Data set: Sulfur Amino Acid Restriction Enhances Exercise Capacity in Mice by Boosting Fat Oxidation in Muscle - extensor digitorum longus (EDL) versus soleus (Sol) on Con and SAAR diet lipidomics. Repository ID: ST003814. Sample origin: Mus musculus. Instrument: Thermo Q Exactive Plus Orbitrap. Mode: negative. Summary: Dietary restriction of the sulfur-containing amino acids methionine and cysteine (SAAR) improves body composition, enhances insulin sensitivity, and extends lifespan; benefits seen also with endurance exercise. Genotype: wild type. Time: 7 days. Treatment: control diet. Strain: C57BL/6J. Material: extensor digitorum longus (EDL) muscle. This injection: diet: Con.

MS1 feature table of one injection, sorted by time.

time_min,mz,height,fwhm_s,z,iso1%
8.51,345.244,2.5e5,29,-,-
8.51,704.415,2.4e5,11,-,-
8.51,778.596,1.3e5,8,-,-
8.51,534.281,1.3e5,8,-,-
8.51,680.414,1.2e5,11,-,-
8.51,407.208,1.0e5,6,-,-
8.51,581.444,9.9e4,80,-,-
8.53,421.294,3.6e5,10,1,19
8.53,598.373,1.9e5,8,1,43
8.53,375.267,1.9e5,11,-,-
8.53,269.155,1.4e5,8,-,-
8.53,339.088,1.0e5,7,-,-
8.55,687.412,5.1e5,11,1,43
8.55,662.366,3.3e5,10,1,38
8.55,723.389,2.8e5,10,1,51
8.55,428.337,2.1e5,10,-,-
8.55,750.408,1.9e5,10,1,41
8.55,223.170,1.8e5,23,-,-
8.55,556.319,1.6e5,10,-,-
8.55,305.176,1.2e5,11,-,-
8.55,793.439,1.2e5,8,-,-
8.58,506.326,2.5e5,10,1,40
8.58,562.316,1.0e5,10,-,-
8.60,460.284,2.7e5,10,1,38
8.60,351.291,2.5e5,17,1,22
8.60,669.402,1.6e5,11,-,-
8.60,391.285,1.5e5,16,-,-
8.60,264.161,1.3e5,20,-,-
8.65,395.244,3.7e5,17,-,-
8.65,341.270,3.6e5,17,1,23
8.65,445.309,1.3e5,11,-,-
8.65,472.328,1.2e5,10,-,-
8.65,303.233,1.1e5,11,-,-
8.67,205.160,5.1e5,9,1,14
8.67,355.322,3.7e5,10,1,31
8.67,493.390,1.6e5,32,-,-
8.70,478.294,7.8e5,10,1,24
8.70,707.395,1.7e5,10,1,40
8.70,734.413,1.3e5,11,1,51
8.70,537.416,1.1e5,89,-,-
8.70,506.290,1.1e5,6,-,-
8.70,520.305,1.0e5,9,-,-
8.72,538.352,7.4e5,10,1,28
8.72,961.549,4.1e5,40,1,50
8.72,540.368,3.7e5,10,-,-
8.72,333.244,3.5e5,13,1,21
8.72,671.417,3.5e5,11,1,40
8.72,297.081,1.3e5,16,-,-
8.72,473.341,1.1e5,13,-,-
8.72,276.161,1.0e5,8,-,-
8.74,497.385,5.7e5,14,1,30
8.74,568.363,5.5e5,10,1,30
8.74,365.233,4.2e5,10,1,21
8.74,355.228,3.0e5,11,1,26
8.74,585.218,1.7e5,8,1,38
8.74,942.536,1.3e5,38,1,46
8.74,708.446,1.1e5,17,1,48
8.77,380.223,5.5e5,8,1,27
8.77,353.174,3.5e5,8,1,23
8.77,944.551,1.8e5,61,1,47
8.77,950.489,1.7e5,28,-,-
8.77,333.221,1.3e5,18,-,-
8.79,960.546,7.2e5,40,-,-
8.79,467.374,6.9e5,16,1,31
8.79,301.217,2.3e5,13,-,-
8.79,247.171,2.3e5,11,-,-
8.79,486.380,1.8e5,10,-,-
8.79,301.181,1.6e5,13,-,-
8.79,530.370,1.3e5,17,-,-
8.81,351.216,2.7e5,10,-,-
8.81,257.819,2.5e5,44,-,-
8.81,858.478,2.2e5,44,1,58
8.81,281.174,1.9e5,10,-,-
8.81,200.174,1.7e5,8,-,-
8.81,401.231,1.5e5,13,-,-
8.81,413.210,1.2e5,10,-,-
8.81,231.176,1.2e5,10,-,-
8.81,934.492,1.2e5,33,1,56
8.84,355.286,3.0e5,21,1,22
8.84,423.348,2.7e5,18,1,30
8.84,427.307,2.2e5,11,1,22
8.84,567.427,1.6e5,48,1,34
8.84,235.134,1.4e5,21,-,-
8.84,606.378,1.0e5,20,-,-
8.86,386.092,6.9e5,11,1,19
8.86,237.186,2.6e5,13,-,-
8.89,439.380,5.0e5,11,1,32
8.89,349.242,3.0e5,13,1,20
8.89,518.286,1.0e5,7,-,-
8.91,540.243,7.6e5,10,1,37
8.91,567.262,3.3e5,10,1,41
8.93,918.498,2.2e5,47,1,55
8.93,388.156,2.2e5,10,1,26
8.93,449.327,1.0e5,64,-,-
8.96,355.205,3.3e5,10,1,20
8.96,902.503,1.3e5,62,-,-
8.98,507.086,1.3e5,9,1,44
9.00,289.218,3.0e5,10,1,23
9.03,671.417,4.3e5,11,1,44
9.03,327.291,2.0e5,31,-,-
9.03,225.025,1.7e5,10,-,-
9.03,297.048,1.3e5,10,-,-
9.03,598.131,1.2e5,9,1,46
9.03,884.493,1.2e5,54,-,-
9.03,343.286,1.1e5,23,-,-
9.03,707.395,1.1e5,11,-,-
9.05,367.322,7.5e5,16,1,25
9.05,239.060,5.9e5,9,-,-
9.05,721.374,3.8e5,10,1,44
9.05,347.154,3.6e5,19,1,20
9.05,748.392,2.8e5,11,1,48
9.05,224.028,2.4e5,9,-,-
9.05,313.079,2.4e5,9,-,-
9.05,485.312,2.4e5,18,1,36
9.05,571.112,2.3e5,9,1,57
9.05,295.171,2.1e5,10,-,-
9.05,936.546,1.6e5,47,1,56
9.05,225.223,1.3e5,9,-,-
9.08,239.202,6.3e5,11,1,17
9.08,343.228,2.8e5,10,1,23
9.08,880.557,2.0e5,26,1,48
9.10,351.291,4.8e5,13,1,26
9.10,327.254,4.4e5,30,1,24
9.10,397.333,2.2e5,20,-,-
9.12,321.207,3.1e5,11,-,-
9.12,652.384,2.5e5,10,1,37
9.12,449.364,1.8e5,20,1,32
9.17,317.212,9.3e5,11,1,23
9.17,225.186,6.0e5,13,1,18
9.17,439.380,3.6e5,13,-,-
9.17,842.483,1.7e5,57,-,-
9.17,355.228,1.6e5,8,-,-
9.19,558.334,8.5e5,10,1,31
9.19,437.364,3.8e5,27,1,27
9.19,746.384,3.4e5,10,1,35
9.19,568.363,3.3e5,10,1,38
9.19,585.352,2.9e5,10,1,29
9.19,495.406,2.6e5,17,1,35
9.19,581.927,2.3e5,11,-,-
9.19,582.817,1.9e5,11,-,-
9.19,525.416,1.9e5,94,1,42
9.19,465.395,1.9e5,13,1,27
9.19,425.218,1.4e5,14,-,-
9.19,828.388,1.3e5,10,-,-
9.19,785.448,1.2e5,10,1,67
9.19,820.608,1.1e5,6,-,-
9.19,653.408,1.1e5,7,-,-
9.19,848.445,1.1e5,8,-,-
9.22,383.353,5.0e5,8,1,23
9.22,469.390,3.0e5,17,1,30
9.22,326.270,3.0e5,8,-,-
9.22,453.395,2.9e5,10,1,35
9.22,455.375,2.4e5,14,1,34
9.22,692.415,2.0e5,11,1,35
9.22,483.406,1.9e5,24,1,37
9.22,640.337,1.8e5,10,1,29
9.22,249.186,9.9e4,28,-,-
9.24,341.270,3.9e5,18,1,26
9.24,564.331,3.1e5,13,1,30
9.24,596.357,1.2e5,13,-,-
9.24,291.160,1.1e5,13,-,-
9.24,516.391,1.0e5,10,-,-
9.26,325.275,7.3e5,40,1,22
9.26,283.228,6.3e5,10,1,19
9.26,379.322,5.9e5,16,1,30
9.26,758.628,3.1e5,10,-,-
9.26,463.379,1.2e5,14,-,-
9.26,484.306,1.0e5,8,-,-
9.26,295.189,9.8e4,8,-,-
9.29,413.210,3.9e5,10,1,22
9.29,731.608,3.1e5,8,1,48
9.29,413.291,3.0e5,11,1,26
9.29,437.247,1.5e5,8,-,-
9.29,820.551,1.4e5,7,1,56
9.31,437.291,6.8e5,10,1,32
9.31,309.186,5.1e5,10,1,21
9.31,379.189,4.9e5,10,1,27
9.31,358.297,2.8e5,10,1,29
9.31,755.653,1.7e5,8,1,45
9.31,437.269,1.5e5,14,-,-
9.34,219.176,2.1e5,16,-,-
9.36,775.621,1.0e6,10,1,50
9.36,417.314,3.1e5,13,1,27
9.36,461.312,2.8e5,11,1,26
9.36,463.341,2.1e5,9,1,28
9.36,562.313,2.1e5,9,1,30
9.36,875.583,1.3e5,10,1,65
9.38,253.217,5.2e5,13,-,-
9.38,608.394,2.6e5,10,1,35
9.38,427.355,1.3e5,10,-,-
9.38,669.401,1.2e5,20,-,-
9.38,384.112,1.0e5,8,-,-
9.41,379.247,1.9e5,8,-,-
9.41,367.297,1.4e5,8,-,-
9.41,807.452,1.3e5,8,-,-
9.41,912.560,1.1e5,16,1,54
9.43,395.244,5.4e5,16,1,24
9.43,449.255,2.8e5,13,1,32
9.43,670.408,1.5e5,10,-,-
9.43,910.545,1.2e5,23,1,65
